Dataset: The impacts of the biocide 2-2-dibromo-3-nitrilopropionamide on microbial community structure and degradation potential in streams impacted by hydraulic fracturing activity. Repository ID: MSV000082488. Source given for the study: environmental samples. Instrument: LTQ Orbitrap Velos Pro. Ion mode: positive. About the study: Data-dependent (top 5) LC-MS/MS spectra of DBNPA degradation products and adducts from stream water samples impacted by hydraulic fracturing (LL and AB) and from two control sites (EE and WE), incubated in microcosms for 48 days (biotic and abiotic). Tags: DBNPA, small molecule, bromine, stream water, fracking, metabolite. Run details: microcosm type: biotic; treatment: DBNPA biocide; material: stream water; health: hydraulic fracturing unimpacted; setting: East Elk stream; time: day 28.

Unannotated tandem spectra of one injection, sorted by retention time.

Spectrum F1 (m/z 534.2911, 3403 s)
strong (>30%): 517.0665
medium (5-30%): 343.1751 453.2119 471.2223 489.2276 491.0874
weak (<5%): 213.1115 315.1435 325.1644 359.1702 369.1693 440.0952 441.0985

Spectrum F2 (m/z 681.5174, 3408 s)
strong (>30%): 436.3371 662.5054 663.5082
medium (5-30%): 209.1652 336.2286 337.2319 435.3336 437.3402 453.3643 563.3997 644.4944
weak (<5%): 210.1685 226.1917 326.2808 327.2845 418.3261 437.3206 452.3600 454.3468 472.3582 553.4513 681.5165

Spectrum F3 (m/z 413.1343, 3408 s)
strong (>30%): 369.0801 396.0695 396.1275
medium (5-30%): 110.9634 114.0299 134.8607 142.8502 146.0042 237.8161 250.9115 306.0757 309.8263 329.6559 338.9305 342.0955 368.0771 369.1234 370.7488 391.1966 397.0700 398.1608 404.7838

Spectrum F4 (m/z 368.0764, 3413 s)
strong (>30%): 337.2122 350.0660 351.0694
medium (5-30%): 210.1490
weak (<5%): 228.1594 242.1752

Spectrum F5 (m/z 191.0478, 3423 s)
strong (>30%): 145.9899 175.0489
medium (5-30%): 116.9959 119.0115 129.9588 144.9819 145.0273 163.0378 164.0005
weak (<5%): 54.0141 63.0135 66.0901 67.9797 80.9250 90.9407 93.1317 100.1293 142.0205 150.8884 157.8201 158.1664 168.1059

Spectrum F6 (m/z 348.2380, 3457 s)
strong (>30%): 267.8665 285.1696 303.1802 321.0506
medium (5-30%): 269.8648 303.0401 320.0185 320.0811 321.1361 331.0714 339.2512
weak (<5%): 88.8828 99.9126 120.0238 124.1036 156.1676 159.0144 192.9210 271.9590 338.7488

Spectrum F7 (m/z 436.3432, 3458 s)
strong (>30%): 226.1914 336.2281 337.2315 418.3257
medium (5-30%): 209.1649 210.1490 210.1684 211.1521 227.1948 228.1594 417.3221
weak (<5%): 182.1541 229.1628 310.2565 325.2961 326.2806 327.2799 335.2449 391.3418

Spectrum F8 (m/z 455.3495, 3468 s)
strong (>30%): 436.3364 437.3394
medium (5-30%): 209.1649 210.1682 337.2318 435.3329 445.8415
weak (<5%): 210.1487 211.1523 226.1915 227.1949 327.2827 336.2281 338.2345 418.3259 427.0567 427.0930 445.3393

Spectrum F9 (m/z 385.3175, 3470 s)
strong (>30%): 368.0765 372.0742
medium (5-30%): 334.7275 350.0649 363.0679 367.0919
weak (<5%): 98.1333 137.9144 145.1171 164.8846 175.0026 193.9982 202.0498 224.2098 253.9085 256.1110 277.0053 279.9895 335.2318 338.3708 357.0585 358.0590

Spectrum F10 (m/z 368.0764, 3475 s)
strong (>30%): 337.2122 350.0661 351.0695
weak (<5%): 210.1490 228.1596 242.1752

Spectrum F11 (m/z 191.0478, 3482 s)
strong (>30%): 145.9900 175.0488
medium (5-30%): 116.9958 119.0113 129.9585 144.9821 145.0270 163.0378 164.0004
weak (<5%): 69.0164 97.9287 99.0029 115.8556 116.9871 120.0239 123.1246

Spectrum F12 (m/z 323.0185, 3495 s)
strong (>30%): 304.0240
medium (5-30%): 251.0340 295.0237 305.0275 323.0186
weak (<5%): 213.0547 241.0734

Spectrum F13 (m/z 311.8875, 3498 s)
strong (>30%): 203.9603 215.9478 230.9713
medium (5-30%): 120.0236 189.9444 204.9642 268.8444 281.8579 282.8606 284.8766 294.2064 294.2444 295.8744 296.8777 298.0827 311.8872
weak (<5%): 201.9693 202.9653 202.9772 213.9444 284.0706 294.8762

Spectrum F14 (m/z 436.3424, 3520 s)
strong (>30%): 226.1914 336.2281 337.2315 418.3257
medium (5-30%): 209.1648 210.1489 210.1682 211.1523 227.1948 228.1595 335.2443 357.8765 391.3418 417.3221
weak (<5%): 182.1542 229.1622 309.2541 325.2961 326.2809 355.8795 419.0449

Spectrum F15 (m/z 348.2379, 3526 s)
strong (>30%): 321.0506 331.0713
medium (5-30%): 267.8665 268.8509 269.8644 285.1697 303.0398 303.1801 320.0196 339.2516
weak (<5%): 120.0237 266.8522 267.8421 320.0799 339.7423

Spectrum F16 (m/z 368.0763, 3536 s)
strong (>30%): 337.2122 350.0661 351.0693
weak (<5%): 210.1489

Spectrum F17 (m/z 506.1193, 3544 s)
strong (>30%): 412.0463 413.0495 487.0929 488.0968
medium (5-30%): 306.0767 313.1654 384.0513 385.0549 396.1359 397.1431 398.1494 411.0978 412.1017 412.1339 461.1130 477.1977 479.1296 488.2874 488.9746
weak (<5%): 147.9279 288.1644 413.1141

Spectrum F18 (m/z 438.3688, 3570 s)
strong (>30%): 394.3146 412.0947 422.1135
medium (5-30%): 202.0498 366.0870 393.3108 394.0824 394.1395 395.0670 411.0985 412.0708 413.0846 422.1711
weak (<5%): 265.0602 331.0708 357.8769 360.8755 395.1275 411.0620 421.0824 421.2706 424.0927

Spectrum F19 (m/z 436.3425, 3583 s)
strong (>30%): 226.1914 336.2281 337.2316 418.3257
medium (5-30%): 209.1649 210.1489 210.1683 211.1522 227.1949 391.3420 417.3226
weak (<5%): 182.1540 227.1746 228.1594 309.2538 326.2805 335.2444 357.8763

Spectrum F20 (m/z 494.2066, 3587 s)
strong (>30%): 449.0977 449.1491
medium (5-30%): 393.0866

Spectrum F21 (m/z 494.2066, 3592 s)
strong (>30%): 477.1085
medium (5-30%): 384.0504 449.0385 450.0244 450.1023 450.1523 459.0985 467.0499 468.0353 477.0717
weak (<5%): 131.1608 136.9078 149.9371 167.9083 198.0718 205.9474 300.0631 372.6535 384.1696 430.7582 447.6530 449.3845

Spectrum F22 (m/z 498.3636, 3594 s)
strong (>30%): 312.7383 334.7507 356.7639 453.3057 453.8219 475.8350 476.3382 480.1281
medium (5-30%): 257.1588 268.7118 290.7247 313.2404 357.2648 378.7761 391.7433 400.7895 408.7157 409.0270 422.8087 438.4304 453.3456 481.1031

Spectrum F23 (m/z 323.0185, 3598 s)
strong (>30%): 304.0241
medium (5-30%): 251.0338 295.0237 305.0276 323.0186
weak (<5%): 213.0548 306.0757

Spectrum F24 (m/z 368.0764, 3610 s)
strong (>30%): 337.2122 350.0660 351.0694
weak (<5%): 210.1489 228.1595 242.1750

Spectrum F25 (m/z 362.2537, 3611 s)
strong (>30%): 300.1888 318.1992
medium (5-30%): 243.0880 299.1862 317.1953 322.0063 336.0507 354.2754
weak (<5%): 95.9693 151.1091 224.9881 270.0610 282.9694 335.1027 344.2471

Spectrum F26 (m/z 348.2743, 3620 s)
strong (>30%): 321.0507
medium (5-30%): 267.8665 303.0400 303.2166 331.0712
weak (<5%): 269.8641

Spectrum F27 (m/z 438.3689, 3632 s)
strong (>30%): 394.3146
medium (5-30%): 202.0497 393.3112 394.1398 412.0951 422.1136 422.1708
weak (<5%): 366.0872 394.0827 395.0662 412.0713 413.0851

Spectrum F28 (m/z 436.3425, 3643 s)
strong (>30%): 226.1914 336.2281 337.2316 391.3420 418.3258
medium (5-30%): 209.1648 210.1488 210.1683 211.1519 227.1949 417.3223
weak (<5%): 182.1541 228.1593 309.2527 310.2570 325.2957 326.2801 335.2440 391.2821

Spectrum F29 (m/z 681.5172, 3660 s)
strong (>30%): 436.3369 662.5049 663.5078
medium (5-30%): 209.1650 336.2284 337.2318 435.3334 453.3636 454.3465 644.4941
weak (<5%): 210.1685 226.1917 326.2804 327.2839 418.3259 437.3223 437.3401 452.3599 472.3583 553.4512 563.3990 645.4980

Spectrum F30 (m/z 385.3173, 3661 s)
strong (>30%): 368.0764
medium (5-30%): 202.0497 227.1270 350.0656 357.0586 367.0920
weak (<5%): 133.8197 134.0516 143.0382 162.1825 234.7357 245.0604 255.9911 282.2426 294.2315 318.8857 339.8493 339.8649 367.1600 367.3369 369.0775 376.2492

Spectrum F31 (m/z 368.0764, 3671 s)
strong (>30%): 337.2123 351.0695
medium (5-30%): 324.3262 350.0661
weak (<5%): 210.1488 228.1596 242.1754

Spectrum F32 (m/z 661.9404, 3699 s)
strong (>30%): 336.2283 435.3334 436.3175 452.3599 562.3963 643.4907
medium (5-30%): 209.1651 210.1490 309.2541 326.2805 337.2124 437.3211 453.3640 535.4208 544.3846 561.4120 563.4003 644.4941
weak (<5%): 226.1915 417.3234 434.3495 534.4399

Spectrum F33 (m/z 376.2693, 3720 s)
strong (>30%): 349.0817
medium (5-30%): 313.2010 321.0505 331.0712 331.2114
weak (<5%): 303.0397

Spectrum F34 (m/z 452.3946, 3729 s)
strong (>30%): 435.3329
medium (5-30%): 209.1649 210.1488 226.1914 336.2281 417.3222
weak (<5%): 326.2801 343.3062

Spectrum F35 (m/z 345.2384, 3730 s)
strong (>30%): 107.1131 265.8692 301.0975
medium (5-30%): 86.8753 90.9380 123.9895 125.8525 128.0387 150.8385 195.8554 206.1684 276.3066 279.0544 307.3491 308.9482

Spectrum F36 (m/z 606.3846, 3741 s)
strong (>30%): 373.2230 525.3071 543.3178
medium (5-30%): 227.1283 355.2122 369.2285 387.2388 401.2183 415.2338 561.3284
weak (<5%): 213.1128 383.2076 397.2238 583.3668

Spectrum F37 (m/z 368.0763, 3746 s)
strong (>30%): 324.3262 337.2123 351.0695
medium (5-30%): 210.1490 350.0661 351.3005
weak (<5%): 227.1756 228.1594 242.1750

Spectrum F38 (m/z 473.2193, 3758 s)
strong (>30%): 373.2852 391.2959 455.2094
weak (<5%): 355.2747 375.2917 454.2150

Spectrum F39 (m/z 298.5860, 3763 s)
strong (>30%): 289.0789
medium (5-30%): 108.0443 290.0825
weak (<5%): 93.0574

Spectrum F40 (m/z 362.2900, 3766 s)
strong (>30%): 243.0890 317.2322 322.0070 345.0233
medium (5-30%): 94.8567 203.9996 205.0574 236.7534 284.1153 305.0932 312.0909 318.1933 318.8101 333.9505 341.8892 346.0078
weak (<5%): 89.0683 173.9088 210.1170 334.2621

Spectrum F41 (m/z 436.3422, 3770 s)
strong (>30%): 226.1914 336.2281 337.2316 391.3418 417.3226
medium (5-30%): 209.1648 210.1490 210.1679 211.1523 227.1948 335.2436 418.3259
weak (<5%): 182.1544 195.1224 228.1598 309.2533 326.2805 391.2837

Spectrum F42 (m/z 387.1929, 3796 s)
strong (>30%): 332.1339 370.2419
medium (5-30%): 331.1306 338.2158 355.2216 356.2261 369.2384
weak (<5%): 202.0500 337.2133

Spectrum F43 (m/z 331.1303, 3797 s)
strong (>30%): 175.0155 176.0189 275.0679 276.0713
medium (5-30%): 181.0261 202.0501 227.0467 228.0503 231.0782 232.0391 232.0814 303.0766
weak (<5%): 182.0293 233.0430 248.0347 290.2483 304.0792

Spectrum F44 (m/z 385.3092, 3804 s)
strong (>30%): 324.3261 368.0766
medium (5-30%): 245.0596 339.3085 350.0661 357.8893 367.0924 367.3363 372.0750
weak (<5%): 127.8327 130.0677 132.9420 159.1494 179.0732 235.1666 235.7648 239.9214 254.1617 285.1150 346.7810 357.8557 367.2279

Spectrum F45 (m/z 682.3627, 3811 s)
strong (>30%): 663.5078
medium (5-30%): 436.3369 437.3401 637.3060 664.5109
weak (<5%): 337.2317 435.3340 454.3668 564.4025 645.4979

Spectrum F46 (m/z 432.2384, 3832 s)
strong (>30%): 267.1226 387.1773 387.1964
medium (5-30%): 249.1119 369.1692 369.2638 387.0896 414.0797 418.0872
weak (<5%): 281.1012 387.2747

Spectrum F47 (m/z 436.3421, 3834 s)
strong (>30%): 226.1915 336.2283 337.2317
medium (5-30%): 209.1650 210.1490 210.1684 211.1524 227.1949 391.3422 417.3224 418.3259
weak (<5%): 182.1540 228.1595 309.2542 326.2807 335.2445

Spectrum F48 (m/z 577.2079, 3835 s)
strong (>30%): 532.0808
medium (5-30%): 532.1518 554.9230
weak (<5%): 177.7951 224.2430 240.0060 247.9204 289.9421 355.7150 388.6674 449.4769 514.3054 550.0942 559.1418 563.7659

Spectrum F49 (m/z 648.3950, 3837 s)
strong (>30%): 416.2363 568.3203 586.3300
medium (5-30%): 259.7693 315.1070 397.2223 398.2253 415.2328 460.0040 551.3243 567.3134
weak (<5%): 172.1081 172.2107 176.8781 206.9234 227.1064 228.8536 230.9856 279.8445 289.9266 506.7146 636.6970

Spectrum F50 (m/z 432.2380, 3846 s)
strong (>30%): 267.1227 268.1261 388.1825
medium (5-30%): 320.9191 322.9153 370.1730 387.1792 388.2039
weak (<5%): 210.9498 415.0805 418.0874

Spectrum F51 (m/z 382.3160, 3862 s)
strong (>30%): 103.0753
medium (5-30%): 175.1330 310.3096 337.2216 337.2583 350.0660 364.0818
weak (<5%): 107.1018 109.0124 121.8983 175.0920 197.8678 210.7728 216.0700 285.7323 286.8744 303.9720 309.0321 340.1967 350.3544

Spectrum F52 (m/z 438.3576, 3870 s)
strong (>30%): 338.2341 410.0772 412.0816 420.0970
medium (5-30%): 114.9387 202.0523 220.8551 227.1949 239.9898 304.0606 343.7923 357.8790 392.3443 393.2887 393.3039 393.3485 399.1801 399.3185 403.6647 411.0627 411.0974 419.3255

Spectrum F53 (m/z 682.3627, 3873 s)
strong (>30%): 637.3057 663.5073
medium (5-30%): 436.3363 437.3397 581.2432 664.5102
weak (<5%): 337.2316 435.3331 564.4027 645.4960

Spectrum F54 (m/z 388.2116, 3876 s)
strong (>30%): 163.0754 343.1539 369.2382 370.2418
medium (5-30%): 332.1345 337.2119 338.2155 355.2225 356.2260 369.3921
weak (<5%): 202.0495 227.1755 270.2423 325.2383 331.1317 344.0686 370.3920

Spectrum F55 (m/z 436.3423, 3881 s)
strong (>30%): 337.2315 338.2352 392.2873 392.3454 410.0774 420.0982
medium (5-30%): 209.1648 210.1493 210.1685 210.1857 211.1728 226.1913 227.1949 266.2180 304.0604 336.2270 349.2921 357.8773 391.3426 418.3260 419.3301 427.0843

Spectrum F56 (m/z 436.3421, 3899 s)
strong (>30%): 226.1915 336.2282 337.2316
medium (5-30%): 209.1649 210.1491 210.1684 211.1522 227.1949 391.3421 417.3225 418.3260
weak (<5%): 228.1595 265.2166 309.2538 326.2816 335.2438 357.8776 391.2840

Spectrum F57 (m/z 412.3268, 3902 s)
strong (>30%): 395.0662
medium (5-30%): 103.0753 323.0814 366.0876 367.0920 367.2693 384.0502 394.0826
weak (<5%): 174.0190 175.1331 202.0497 304.0235 305.1155 341.0913 349.2731 382.3181 384.0985 385.0536 385.0827 395.1282

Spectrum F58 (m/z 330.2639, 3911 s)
strong (>30%): 202.0499 232.0392 303.0764
medium (5-30%): 82.0305 87.9979 120.1155 136.0372 166.0664 174.1405 191.1526 204.0443 220.0395 226.2738 248.0346 257.0336 260.0344 265.2870 267.2914 273.2466 275.0809 288.0539 312.3272

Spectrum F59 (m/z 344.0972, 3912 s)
strong (>30%): 108.0444 209.1650 227.1756 298.0702 335.0925
medium (5-30%): 80.1003 80.8944 87.9279 103.8503 119.9304 175.0712 183.0242 192.1696 210.1678 222.8696 265.8684 274.8128 294.3092 300.1238 325.2966 325.8787 344.0936

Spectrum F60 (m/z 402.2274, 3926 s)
strong (>30%): 237.1122 238.1154 371.2443
medium (5-30%): 339.2186 358.0555 358.1729 385.0816 388.1154
weak (<5%): 119.0486 283.2645 284.2658 293.9577 340.1635 366.3234 373.0923 384.3366 385.3407

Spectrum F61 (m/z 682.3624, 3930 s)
strong (>30%): 638.3116 664.5130
medium (5-30%): 637.3076 665.5175
weak (<5%): 311.2958 437.3423 438.3455 582.2476 662.5135 666.5098

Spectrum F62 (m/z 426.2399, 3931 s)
strong (>30%): 409.1072
medium (5-30%): 180.9860 305.1735 326.2686 333.0771 367.3364 398.0665 398.0828 399.0597
weak (<5%): 116.1254 148.1307 156.1151 207.0656 210.1130 308.3031

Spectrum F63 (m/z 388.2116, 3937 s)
strong (>30%): 163.0754 343.1542 369.2385 369.3921 370.2419
medium (5-30%): 202.0498 287.1409 331.1304 332.1339 337.2123 338.2155 355.2229 356.2263
weak (<5%): 306.2697 369.0895 370.3960
